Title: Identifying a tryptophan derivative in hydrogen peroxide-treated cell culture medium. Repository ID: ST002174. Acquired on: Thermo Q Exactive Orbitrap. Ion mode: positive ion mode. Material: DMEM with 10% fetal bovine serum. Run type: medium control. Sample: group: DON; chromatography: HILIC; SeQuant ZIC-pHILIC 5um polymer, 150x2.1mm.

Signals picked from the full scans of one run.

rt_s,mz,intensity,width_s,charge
661,236.0722,5.4e4,22,-
661,199.1000,4.9e4,14,-
661,97.0288,4.1e4,12,-
661,189.1228,3.3e4,9,-
661,212.2620,3.2e4,11,-
661,156.0052,2.6e4,14,-
662,179.0615,4.2e4,16,-
664,130.0228,2.8e5,9,-
664,170.0145,1.8e5,9,-
664,350.1049,1.2e5,12,-
664,110.0274,1.2e5,14,-
664,366.0826,1.1e5,14,-
664,297.1297,5.5e4,14,-
664,145.0493,4.1e4,20,-
666,174.0747,2.8e5,13,-
666,151.0897,1.7e5,15,-
666,72.0814,1.1e5,29,-
666,147.0436,7.9e4,9,-
666,194.0549,5.9e4,18,-
666,361.0843,5.8e4,15,-
666,350.1175,5.7e4,10,-
666,215.2224,3.3e4,72,-
667,480.1512,1.7e5,11,-
667,176.0926,9.1e4,15,-
667,628.3171,6.4e4,18,-
667,461.6245,5.6e4,23,-
667,502.1330,5.0e4,11,-
667,171.0522,4.7e4,9,-
668,203.2223,2.7e5,33,-
668,170.0955,2.1e5,14,-
668,464.1737,9.8e4,13,-
668,134.0631,9.1e4,15,-
668,112.0395,6.9e4,16,-
668,190.1068,6.9e4,32,-
668,486.1552,6.0e4,11,-
668,904.7676,5.7e4,17,-
668,102.0869,3.5e4,13,-
670,226.0499,1.8e5,15,-
670,147.0444,9.3e4,10,-
670,188.1388,7.1e4,11,-
670,214.0444,7.0e4,14,-
670,188.0268,6.8e4,13,-
670,294.1414,5.4e4,10,-
670,279.2508,5.2e4,27,-
670,100.5299,5.0e4,19,-
670,133.8416,5.0e4,18,-
670,458.0996,4.8e4,8,-
670,195.1222,4.5e4,42,-
670,95.0132,3.9e4,11,-
671,149.0433,2.1e5,16,-
671,317.1081,1.5e5,16,-
671,227.0462,1.1e5,13,-
671,192.0626,1.0e5,11,-
671,124.0413,8.0e4,14,-
671,80.0500,7.9e4,22,-
671,381.1418,6.9e4,14,-
671,904.7841,6.4e4,23,-
671,147.5790,6.3e4,17,-
671,353.4297,6.2e4,21,-
671,268.0725,5.6e4,14,-
671,115.4043,5.3e4,15,-
671,226.1931,5.2e4,21,-
671,128.0177,4.6e4,10,-
671,187.0322,4.5e4,17,-
671,213.0935,4.5e4,18,-
671,69.8122,3.8e4,18,-
671,130.6355,3.1e4,11,-
673,339.1024,1.6e5,14,-
673,333.0854,1.5e5,14,-
673,147.5751,1.2e5,16,-
673,211.0687,1.2e5,10,-
673,339.0897,1.1e5,14,-
673,120.0445,1.0e5,7,-
673,353.4252,7.0e4,20,-
673,130.6321,6.7e4,17,-
673,355.0671,6.7e4,13,-
673,148.5694,6.4e4,18,-
673,363.1829,4.8e4,30,-
673,99.0553,4.8e4,7,-
673,524.1146,4.7e4,13,-
673,108.0576,4.1e4,10,-
673,89.1078,3.2e4,7,-
674,448.2165,1.2e5,60,-
674,147.8552,1.0e5,17,-
674,147.9762,1.0e5,18,-
674,148.2903,9.6e4,17,-
674,194.0838,6.7e4,13,-
674,272.1706,5.6e4,21,-
674,461.6169,5.0e4,24,-
674,127.0727,4.8e4,13,-
674,130.8655,4.4e4,19,-
674,376.1745,3.6e4,18,-
674,129.1023,3.6e4,14,-
674,279.2540,3.2e4,30,-
674,91.0296,2.8e4,18,-
675,130.0760,2.5e5,14,-
675,85.0558,2.5e5,16,-
675,148.0084,1.3e5,12,-
675,148.5734,1.2e5,15,-
675,175.0708,9.1e4,11,-
675,244.1648,7.2e4,14,-
675,101.0713,6.6e4,19,-
675,169.9854,6.6e4,12,-
675,208.0105,4.6e4,18,-
675,88.3563,4.2e4,18,-
675,104.0556,3.6e4,13,-
677,130.1336,6.6e4,17,-
677,202.1795,3.6e4,25,-
677,100.5303,3.3e4,14,-
677,320.2421,3.1e4,18,-
677,117.0661,2.7e4,9,-
678,151.0702,1.5e5,10,-
678,130.1340,6.8e4,24,-
678,246.1803,5.8e4,8,-
678,164.9811,5.7e4,50,-
678,125.0710,5.3e4,39,-
678,380.1903,4.8e4,70,-
678,288.0736,4.7e4,13,-
678,317.0948,4.4e4,9,-
678,132.9644,4.4e4,14,-
678,167.0919,4.2e4,33,-
678,333.0725,3.4e4,5,-
678,130.0863,2.8e4,19,-
679,148.0280,3.2e5,10,-
679,149.0247,2.8e5,9,-
679,148.0953,2.2e5,12,-
679,154.1087,1.0e5,12,-
679,154.0390,9.1e4,10,-
679,194.0838,6.4e4,7,-
679,84.0308,3.8e4,7,-
679,333.0593,3.5e4,10,-
679,182.0231,2.8e4,11,-
679,466.2269,2.5e4,17,-
681,171.0759,1.9e5,23,-
681,107.0657,1.8e5,12,-
681,131.0342,7.3e4,7,-
681,318.0788,5.1e4,7,-
681,334.0562,5.0e4,10,-
681,339.0767,4.9e4,9,-
681,221.1165,4.5e4,431,-
681,353.1201,4.4e4,11,-
681,242.0763,4.1e4,6,-
681,317.0817,3.2e4,7,-
682,170.0419,2.7e5,10,-
682,153.0707,2.5e5,11,-
682,171.0389,2.3e5,10,-
682,192.0236,1.7e5,14,-
682,412.1119,1.5e5,10,-
682,193.0207,1.5e5,12,-
682,212.1513,1.0e5,35,-
682,154.0400,1.0e5,7,-
682,227.0334,9.8e4,14,-
682,294.1537,9.0e4,483,-
682,124.0870,8.7e4,212,-
682,354.1042,7.9e4,10,-
682,133.0606,7.9e4,14,-
682,226.0369,6.9e4,10,-
682,104.1074,6.7e4,22,-
682,190.1068,5.6e4,36,-
682,228.0303,5.4e4,12,-
682,318.0917,5.2e4,11,-
682,165.0676,5.1e4,21,-
682,149.1561,4.8e4,10,-
682,103.9556,4.6e4,30,-
682,135.0602,4.2e4,7,-
682,376.0862,4.2e4,10,-
682,213.0938,3.6e4,8,-
682,211.0557,3.5e4,11,-
682,162.1276,3.4e4,14,-
682,340.0609,3.2e4,9,-
682,359.1469,2.9e4,7,-
682,253.0789,2.7e4,9,-
682,115.4050,2.5e4,11,-
682,212.0528,2.5e4,6,-
684,149.0895,2.4e5,9,-
684,149.0234,2.1e5,13,-
684,185.0701,1.7e5,15,-
684,353.1072,1.4e5,10,-
684,147.9627,9.6e4,11,-
684,294.2054,8.8e4,261,-
684,98.9847,8.6e4,19,-
684,148.9579,8.2e4,10,-
684,148.1587,6.7e4,10,-
684,176.0556,6.1e4,10,-
684,198.0376,4.4e4,7,-
684,177.0901,4.0e4,11,-
684,155.9700,3.8e4,13,-
684,252.0820,3.6e4,13,-
684,249.0152,3.2e4,10,-
684,318.1287,2.5e4,22,-
685,125.0000,2.5e5,15,-
685,222.0285,1.5e5,11,-
685,395.1601,1.1e5,13,-
685,427.1052,9.6e4,8,-
685,345.1046,9.0e4,8,-
685,194.0841,6.0e4,33,-
685,375.0892,5.7e4,10,-
685,256.1070,3.7e4,22,-
685,301.1418,3.4e4,7,-
685,465.9822,3.4e4,8,-
685,150.1121,3.1e4,29,-
685,285.1183,2.9e4,20,-
687,367.1383,3.2e5,10,1
687,340.0270,2.1e5,17,-
687,156.1123,1.4e5,13,-
687,156.0417,1.3e5,37,-
687,263.0493,1.3e5,18,-
687,184.2101,9.9e4,9,-
687,183.9380,9.8e4,7,-
687,389.1199,5.9e4,11,-
687,184.1643,5.3e4,14,-
687,600.2824,4.9e4,43,-
687,338.1811,3.8e4,17,-
687,315.1574,3.8e4,11,-
687,300.0056,3.8e4,14,-
687,97.0765,3.7e4,192,-
687,400.2431,3.5e4,37,-
687,194.1173,3.5e4,12,-
687,233.0377,3.4e4,13,-
687,353.0949,3.3e4,9,-
687,336.5757,3.2e4,8,-
687,277.1790,3.1e4,15,-
687,145.0971,3.0e4,9,-
687,449.2198,2.6e4,7,-
688,86.0970,2.2e5,20,-
688,180.0443,1.1e5,18,-
688,228.0365,7.8e4,12,-
688,159.1570,5.5e4,35,-
688,166.0263,3.4e4,12,-
688,184.1110,2.9e4,17,-
688,449.0869,2.9e4,9,-
688,184.0417,2.7e4,9,-
688,184.7668,2.5e4,14,-
689,86.0606,3.1e5,12,-
689,156.0405,1.4e5,12,-
689,100.0761,8.9e4,14,-
689,184.1207,7.0e4,9,-
689,265.0790,6.9e4,12,-
689,101.0601,6.1e4,12,-
689,281.0564,4.9e4,12,-
689,166.9798,4.4e4,25,-
689,137.9837,3.8e4,16,-
689,417.1419,3.3e4,9,-
689,128.0706,3.1e4,37,-
691,87.0446,2.5e5,11,-
691,165.0487,1.2e5,8,-
691,263.0728,1.0e5,11,-
691,105.0680,7.9e4,14,-
691,128.9536,7.2e4,12,-
691,274.0676,7.2e4,11,-
691,139.0501,5.4e4,9,-
691,194.1535,4.9e4,37,-
691,162.0757,4.1e4,11,-
691,201.0863,3.5e4,8,-
691,185.0298,3.5e4,17,-
691,274.1024,3.0e4,14,-
692,203.1133,2.5e5,12,-
692,310.1751,3.9e4,15,-
692,131.0744,3.3e4,12,-
693,219.0968,4.9e4,23,-
693,366.0842,3.1e4,8,-
693,122.0064,2.9e4,15,-
693,183.9834,2.8e4,8,-
693,166.9802,2.7e4,19,-
693,156.1825,2.6e4,30,-
695,165.0499,1.0e5,16,-
695,212.0393,7.3e4,27,-
695,121.0448,2.9e4,15,-
696,92.0469,1.9e5,14,-
696,183.0190,8.2e4,12,-
696,227.1131,7.0e4,14,-
696,161.0370,5.2e4,11,-
696,77.0280,3.5e4,11,-
696,138.0581,2.9e4,12,-
696,179.0053,2.5e4,15,-
698,178.0085,5.0e4,11,-
699,76.0519,1.3e5,10,-
700,180.0613,1.2e5,14,-
700,195.0021,5.6e4,13,-
700,254.0182,3.7e4,12,-
700,427.1499,3.5e4,10,-
700,173.0205,3.1e4,14,-
701,260.0262,1.3e5,13,-
701,175.1073,1.3e5,9,-
701,198.0520,8.1e4,12,-
701,117.0662,7.5e4,13,-
701,406.1882,7.0e4,27,-
701,399.1282,5.3e4,12,-
701,431.1182,4.3e4,8,-
701,99.0558,4.0e4,67,-
701,421.1102,4.0e4,12,-
701,214.0664,3.9e4,13,-
701,294.0394,3.7e4,14,-
701,449.1320,3.6e4,12,-
701,316.0215,2.6e4,14,-
701,217.0596,2.5e4,9,-
703,250.0502,2.2e5,37,1
703,212.1510,8.4e4,7,-
703,276.1658,6.4e4,13,-
703,100.0510,4.8e4,14,-
703,230.0441,3.7e4,11,-
703,120.0034,3.6e4,11,-
703,453.0996,3.6e4,9,-
703,118.1228,2.7e4,26,-
703,347.0839,2.5e4,10,-
704,118.0850,2.7e5,10,-
704,329.1479,1.3e5,12,-
704,106.0698,1.3e5,18,-
704,331.1101,1.2e5,12,1
704,72.0563,3.1e4,11,-
704,479.2447,2.6e4,11,-
706,106.0299,9.5e4,15,-
706,76.0276,9.0e4,17,-
706,309.1283,5.0e4,12,-
707,106.0704,1.3e5,8,-
707,101.0350,9.6e4,13,-
707,110.0781,3.9e4,15,-
707,132.0389,3.1e4,11,-
709,118.0381,2.7e5,15,-
709,245.1124,2.5e5,15,1
709,128.0319,9.8e4,11,-
709,255.0429,3.0e4,12,-
709,277.1152,2.6e4,11,-
709,119.0345,2.6e4,8,-
710,118.0376,2.4e5,11,-
710,246.1094,6.5e4,14,-
710,89.0369,4.1e4,25,-
710,277.0374,4.0e4,11,-
710,233.0610,3.4e4,11,-
710,290.0651,3.2e4,8,-
710,190.0703,2.9e4,21,-
710,185.0230,2.8e4,17,-
711,212.0426,2.0e5,11,-
711,164.0845,1.9e5,42,-
711,608.0880,8.7e4,17,1
711,275.0517,7.8e4,14,-
711,154.0205,7.3e4,15,-
711,325.0422,6.9e4,14,-
711,86.0647,6.6e4,11,-
711,248.1597,6.3e4,12,-
711,205.0814,4.4e4,14,-
711,630.0699,4.4e4,17,-
711,236.0721,3.7e4,54,-
711,297.0336,3.6e4,8,-
711,204.0861,3.6e4,15,-
711,113.0713,3.5e4,51,-
711,625.1149,3.4e4,14,-
711,271.0203,3.3e4,11,-
711,347.0242,3.1e4,12,-
711,151.0105,3.0e4,15,-
711,169.0453,2.7e4,13,-
713,226.0491,4.8e4,15,-
713,315.0577,4.2e4,15,-
713,206.0784,3.4e4,11,-
713,210.0717,3.4e4,15,-
714,198.0844,8.4e4,14,-
714,298.0517,3.7e4,21,-
714,116.1186,3.5e4,23,-
714,225.0151,3.1e4,17,-
715,159.0762,1.9e5,13,-
715,185.1137,6.2e4,13,-
720,260.0521,3.9e4,11,-
720,144.9511,2.6e4,6,-
721,246.1554,2.0e5,14,1
721,102.1282,1.0e5,31,-
721,276.1181,3.7e4,19,-
721,381.0784,3.0e4,20,-
721,145.0140,2.8e4,22,-
721,401.1377,2.7e4,36,-
723,399.1437,1.4e5,36,-
723,360.1490,1.4e5,14,-
723,124.0412,8.1e4,11,-
723,156.5925,2.5e4,20,-
727,196.0392,2.5e5,18,-
727,146.0270,1.2e5,16,-
727,158.1286,5.8e4,27,-
727,400.1402,4.4e4,32,-
731,231.0970,1.7e5,15,1
731,218.1494,1.7e5,14,1
732,276.1659,2.5e4,15,-
736,136.0617,4.2e4,434,-
736,400.8865,3.2e4,100,-
738,89.1079,3.8e4,150,-
739,275.1705,3.9e4,14,-
739,122.0966,2.7e4,90,-
741,212.1515,5.1e4,13,-
741,145.0141,2.9e4,13,-
743,212.0392,5.3e4,14,-
743,156.0416,5.1e4,22,-
743,190.9923,3.1e4,15,-
749,146.1651,7.4e4,150,-
749,139.0501,6.7e4,63,-
750,245.0376,2.9e5,14,1
750,263.0123,1.3e5,12,1
750,156.1113,4.5e4,24,-
750,284.9940,3.0e4,14,-
752,262.1502,8.3e4,12,1
752,267.0193,8.0e4,15,-
752,249.0445,5.4e4,14,-
752,101.0714,4.7e4,20,-
